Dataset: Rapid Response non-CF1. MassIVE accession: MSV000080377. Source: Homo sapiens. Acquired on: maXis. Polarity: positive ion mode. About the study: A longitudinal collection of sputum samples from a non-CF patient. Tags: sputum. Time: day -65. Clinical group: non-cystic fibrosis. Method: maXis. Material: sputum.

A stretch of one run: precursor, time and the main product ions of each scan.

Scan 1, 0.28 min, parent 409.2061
strong (>30%): 409.2047
medium (5-30%): 349.2111 328.7411 278.1216 250.1623 244.8865 229.9846 226.8852 223.9514 214.0353 196.8878 186.9257 180.9116 176.0761 169.9925 150.9850 135.0117 126.0642 114.8974 112.9010 96.9215 80.9470

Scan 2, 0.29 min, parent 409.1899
strong (>30%): 409.1871
medium (5-30%): 305.0864 289.1986 289.1445 229.9900 216.9508 213.8640 196.8802 192.0433 186.9120 180.9052 176.0666 164.9319 162.0466 160.0461 159.0293 152.9812 140.0728 120.0036 114.8947 112.8987 96.9215

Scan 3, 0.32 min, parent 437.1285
strong (>30%): 437.1280
medium (5-30%): 198.8105 190.9917 164.8881 134.9694 112.8653
weak (<5%): 423.0086 414.9654 365.0125 353.9113 288.7893 286.9172 283.0998 252.8515 236.9683 224.8261 222.8326 180.8585 150.9422 144.0175 142.9176 80.9269

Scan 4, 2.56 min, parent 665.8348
strong (>30%): 665.8328
medium (5-30%): 664.0916 657.3367 648.7012 636.8378 635.3037 617.8292 617.3204 615.5584 609.3157 608.3091 502.2370 462.7254 419.9299 382.2009 358.6781 356.1527 308.1664 289.0900 206.0986 173.0899 159.0297

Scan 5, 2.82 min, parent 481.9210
strong (>30%): 230.1569 229.1545 226.1241 101.0676
medium (5-30%): 479.7608 438.2186 427.7662 367.2004 353.2039 340.1903 319.1567 255.1046 244.9851 229.1821 217.1227 132.1030 129.0986 120.0794 116.0726 115.0842 115.0554 102.0522

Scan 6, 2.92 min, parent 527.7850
strong (>30%): 525.2935 414.2256 325.1879 229.1526 200.1407
medium (5-30%): 503.2508 479.2431 471.2259 466.2270 414.7183 341.1691 335.1523 284.0872 271.1353 269.0785 247.1073 228.1333 215.1357 183.1488 158.0520 155.1134 117.0686

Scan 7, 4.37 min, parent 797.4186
strong (>30%): 683.3580 682.3571 486.2341 313.1955 312.1920 169.1306
medium (5-30%): 797.4283 795.1202 684.3659 655.3596 654.3639 583.2850 517.7739 487.2336 458.2372 385.2111 236.1129 215.1482 199.1831 159.0724 116.0664 86.0954

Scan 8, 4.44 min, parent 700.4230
strong (>30%): 470.2584 342.2027 341.2153 242.1476 230.1208 229.1180 214.1549 201.1223 86.0926
medium (5-30%): 584.3516 583.3518 458.2336 360.2286 359.2292 338.2062 315.1992 314.2056 259.0696 215.1384 207.1186 120.0803 101.0695

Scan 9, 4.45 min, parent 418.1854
strong (>30%): 416.3517
medium (5-30%): 400.1675 374.1882 369.6581 355.6539 347.1647 346.6613 344.6587 344.1275 342.1218 338.6660 312.1574 311.1328 296.1320 291.1376 274.1465 245.0694 160.0390 132.0826 123.1133 120.0817 110.0804

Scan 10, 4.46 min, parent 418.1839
strong (>30%): 418.1779 416.3513
medium (5-30%): 401.1767 400.2307 400.1628 385.1749 375.1914 347.8694 347.6618 347.1622 346.6577 342.1205 316.8211 298.1228 293.0851 291.1495 287.0892 261.0987 199.1801 185.1372 159.0923 123.0758

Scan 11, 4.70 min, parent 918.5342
strong (>30%): 909.0258 852.3831 825.1417 797.4163 767.8660 737.1347 715.1199 714.7904 685.3906 655.2999 610.3124 563.7909 537.2910 426.2184 357.2303 302.1764 257.1872 215.1384 214.1085 204.1228 160.1120 120.0796

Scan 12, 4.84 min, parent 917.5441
strong (>30%): 888.6625 854.1719 851.9902 799.6636 636.3769 579.0775 566.2766 560.3320 546.3046 463.2604 414.7323 373.2780 344.1794 340.2154 294.9977 292.0959 275.0856 231.0666 201.1264 186.0717 147.1161 115.0343

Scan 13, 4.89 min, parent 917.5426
strong (>30%): 917.5480 915.4758 915.0167 631.3416 611.8060 542.8065 515.3113 486.2365 473.1790 454.2467 423.1745 366.1427 355.1967 338.2125 229.1185 204.0844 200.0957 184.1486 171.1132 169.1039 151.0063 147.0798

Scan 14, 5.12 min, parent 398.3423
strong (>30%): 398.3438
medium (5-30%): 396.3591 351.2369 273.0584 267.1193 249.0502 244.9047 238.8884 229.1006 227.0742 217.0477 216.0356 190.1092 184.0818 162.1383 157.1228 131.0817 126.1264 107.0853 99.0960 98.0958 97.0663

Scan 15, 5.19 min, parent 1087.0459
strong (>30%): 366.1420 292.1039 274.0910
medium (5-30%): 1032.9718 943.9960 658.2485 657.3117 657.2363 528.1840 474.2694 454.1622 406.1744 325.1120 302.1973 215.1432 204.0858 202.9262 187.1742 168.0381 137.0729 126.8468 116.0692

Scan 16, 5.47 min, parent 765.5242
strong (>30%): 366.2822 365.2769
medium (5-30%): 708.5524 707.5601 697.9372 543.8074 531.2122 517.2128 498.7637 484.3056 452.1815 365.3269 307.2737 264.2225 262.2132 245.1317 229.1185 213.1090 185.0912 129.0977 110.0679 101.0747

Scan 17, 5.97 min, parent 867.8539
strong (>30%): 215.1384
medium (5-30%): 694.7893 679.8173 669.0229 653.4228 629.3250 627.2422 604.8631 603.5341 602.5383 518.3251 452.2784 404.6968 342.1315 274.0937 222.1375 217.0795 216.1368 215.0400 185.1668 135.0022 104.0521

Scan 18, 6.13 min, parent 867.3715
strong (>30%): 453.1671
medium (5-30%): 490.2857 455.1638 454.1708
weak (<5%): 613.3163 549.2676 543.4967 456.1748 453.9889 453.2399 441.0993 437.1942 418.2166 394.2364 393.3036 389.1378 274.0938 203.1243 199.1043 120.0773 104.1029 86.0926

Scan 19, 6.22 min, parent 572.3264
strong (>30%): 289.1414
medium (5-30%): 364.2563 355.2004 317.1326 311.1502 292.1399 291.1434 291.0638 290.1443 286.1805 266.0610 263.0573 240.2327 200.0985 187.0599 173.1134 170.9962 158.0885 153.1021 142.9337 120.9545 83.0869

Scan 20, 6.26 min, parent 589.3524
strong (>30%): 289.1454 120.9555
medium (5-30%): 530.0306 359.1404 342.1390 341.1289 333.1718 330.1815 308.1594 307.7756 302.3110 300.1409 291.1527 290.1480 289.2150 274.0905 208.9650 200.0760 178.1155 154.9301 138.9650 119.0839

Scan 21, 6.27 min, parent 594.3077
strong (>30%): 311.1239
medium (5-30%): 463.0848 338.2767 332.8890 313.1227 312.9377 312.1281 311.1889 302.1591 290.1456 246.1474 225.1073 199.1774 183.0685 155.0070 142.9369 136.9193 122.9502 120.9722 119.0970 104.1029 97.9791

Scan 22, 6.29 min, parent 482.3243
strong (>30%): 184.0726
medium (5-30%): 428.1824 379.2223 311.2540 311.1312 263.2380 216.8632 195.0026 185.0780 173.0534 172.0898 156.8439 151.1482 149.1301 125.0242 124.9974 111.1153 106.0346 98.9892 95.0847 87.0952 86.0961

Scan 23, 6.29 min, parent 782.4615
strong (>30%): 517.3080 516.3054 457.2351
medium (5-30%): 703.4047 605.2649 583.3521 536.1905 458.2347 457.3322 436.9014 311.1216 310.9436 275.1020 245.0727 187.0872 185.0791 184.0727 146.9821 145.0570 105.1073 104.1048 55.0002

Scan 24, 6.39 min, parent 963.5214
strong (>30%): 494.2618 493.2553
medium (5-30%): 512.2709 511.2676 493.3546
weak (<5%): 963.5190 516.3054 513.2689 503.3604 496.2672 495.2598 467.2349 454.2511 362.2750 331.1613 301.9449 250.2342 244.1151 208.0438 207.1073 180.0899 104.1042

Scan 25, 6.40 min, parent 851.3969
strong (>30%): 438.1940 437.1913
medium (5-30%): 811.3954 808.0068 516.3021 436.6936 436.1413 381.2280 379.1913 376.9726 346.1625 330.6984 299.9827 248.1068 215.1365 213.1555 173.1161 172.1185 162.0496 129.1045 118.0860 86.0945

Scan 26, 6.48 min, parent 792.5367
strong (>30%): 324.2507 323.2731 322.2713
medium (5-30%): 643.1034 568.2550 566.3091 542.3203 514.9186 507.2367 504.3060 494.3236 463.5680 359.2166 325.2543 320.2589 243.8851 221.0929 185.1913 184.0735 151.0088 146.9857 117.0891

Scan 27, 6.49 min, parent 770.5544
strong (>30%): 282.2780 184.0723
medium (5-30%): 734.2605 566.3138 505.3064 489.1546 483.2462 456.2060 437.1859 369.1859 339.2917 302.1811 301.1760 300.2907 284.2837 283.3393 283.2805 282.3127 252.2706 187.8110 185.0741 184.1189

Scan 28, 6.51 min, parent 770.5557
strong (>30%): 301.1757 282.2774 184.0731
medium (5-30%): 542.3199 493.2494 491.1831 330.1812 302.1805 301.2901 300.2911 283.2799 255.8529 252.2690 246.0860 233.1953 200.1827 185.0640 146.9832 140.0655 125.0707 120.0794 119.1033

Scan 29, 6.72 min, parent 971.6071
strong (>30%): 519.3285 518.3204
medium (5-30%): 661.6196 520.3362 519.3926 518.3802 516.6163 496.3344 459.2505 421.3307 330.2827 317.0689 274.0873 271.1433 203.0960 197.1318 184.0692 183.0739 159.1074 105.1117 104.1090 87.0525

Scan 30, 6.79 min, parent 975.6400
strong (>30%): 496.3404
medium (5-30%): 544.3367 524.3555 523.3643 522.3636 519.3257 518.3234 498.3539 497.3399 478.3246 184.0711 104.1065
weak (<5%): 498.4978 494.3169 489.8984 485.7626 483.3778 443.8805 329.8749 240.1008 239.1066 77.8871
